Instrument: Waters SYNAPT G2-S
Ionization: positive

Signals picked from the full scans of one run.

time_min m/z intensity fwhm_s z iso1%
21.83 430.436 2.2e2 8 - -
21.85 277.101 3.2e2 31 - -
21.85 803.242 3.2e2 14 - -
21.85 539.156 2.5e2 18 - -
21.86 783.140 2.9e2 25 - -
21.86 209.170 2.6e2 16 - -
21.86 725.222 2.5e2 8 - -
21.86 615.446 2.5e2 23 - -
21.86 127.073 2.5e2 66 - -
21.88 440.170 2.4e2 25 - -
21.88 231.063 2.3e2 23 - -
21.90 240.230 3.6e2 17 - -
21.92 837.229 4.0e2 15 - -
21.92 307.048 3.5e2 17 - -
21.92 312.150 2.3e2 8 - -
21.93 500.474 4.4e2 6 1 28
21.93 420.962 3.0e2 18 - -
21.93 361.068 2.3e2 11 - -
21.95 144.100 4.1e2 49 - -
21.97 327.374 2.6e2 6 - -
21.97 529.508 2.4e2 13 - -
21.98 157.973 3.2e2 25 - -
21.98 214.952 3.0e2 20 - -
22.00 408.357 3.4e2 22 - -
22.00 324.982 2.2e2 21 - -
22.02 837.218 3.5e2 20 - -
22.02 357.063 3.0e2 49 - -
22.02 143.035 2.5e2 43 - -
22.02 409.178 2.4e2 18 - -
22.08 320.956 2.4e2 10 - -
22.08 417.027 2.3e2 25 - -
22.08 440.168 2.3e2 31 - -
22.10 260.953 2.9e2 8 - -
22.10 329.030 2.5e2 31 - -
22.12 378.919 2.7e2 8 - -
22.12 725.213 2.4e2 12 - -
22.12 445.286 2.2e2 15 - -
22.13 725.221 2.9e2 9 - -
22.13 503.103 2.8e2 7 - -
22.13 531.522 2.5e2 6 - -
22.15 726.219 2.2e2 8 1 52
22.17 366.404 4.6e2 17 - -
22.17 332.299 2.9e2 21 - -
22.17 689.197 2.4e2 6 - -
22.18 322.982 3.2e2 8 - -
22.18 659.471 2.7e2 8 - -
22.18 489.310 2.2e2 11 - -
22.20 785.225 3.4e2 8 - -
22.24 125.025 5.4e2 5 - -
22.24 803.232 3.8e2 32 - -
22.24 312.151 2.4e2 37 - -
22.25 420.957 2.2e2 9 - -
22.27 802.243 3.3e2 24 - -
22.27 350.106 2.6e2 14 - -
22.29 136.938 2.2e2 31 - -
22.30 133.061 4.8e2 53 - -
22.30 376.352 3.8e2 30 - -
22.30 430.082 3.3e2 7 - -
22.30 261.128 3.0e2 12 - -
22.30 473.446 2.8e2 11 - -
22.30 329.027 2.6e2 26 - -
22.30 365.151 2.4e2 18 - -
22.33 241.985 3.7e2 32 - -
22.33 375.093 3.5e2 20 - -
22.33 416.031 2.9e2 12 - -
22.33 257.962 2.7e2 14 - -
22.35 782.147 3.3e2 11 - -
22.35 665.568 3.1e2 7 1 60
22.35 363.305 2.4e2 35 - -
22.37 389.391 5.8e2 32 - -
22.37 418.237 4.4e2 18 - -
22.37 181.165 2.6e2 9 - -
22.37 519.129 2.4e2 23 - -
22.37 539.153 2.3e2 38 - -
22.37 191.052 2.2e2 12 - -
22.38 332.304 2.9e2 22 - -
22.40 570.591 5.2e2 14 - -
22.40 552.624 2.6e2 37 - -
22.42 615.444 3.1e2 5 - -
22.42 326.960 2.7e2 9 - -
22.44 226.178 5.2e2 15 - -
22.44 242.982 2.7e2 26 - -
22.44 284.993 2.6e2 19 - -
22.45 269.302 5.5e2 10 - -
22.45 706.131 4.1e2 10 - -
22.45 785.217 3.5e2 26 - -
22.45 266.994 3.3e2 20 - -
22.45 214.251 3.0e2 18 - -
22.45 533.334 2.3e2 11 - -
22.47 530.521 5.4e2 30 - -
22.47 310.163 2.6e2 7 - -
22.47 430.433 2.6e2 18 - -
22.47 505.097 2.4e2 10 - -
22.47 202.967 2.2e2 15 - -
22.47 352.121 2.2e2 19 - -
22.49 306.302 3.0e2 21 - -
22.49 142.975 2.8e2 13 - -
22.49 176.950 2.3e2 35 - -
22.50 474.460 3.5e2 50 - -
22.50 663.446 2.3e2 20 - -
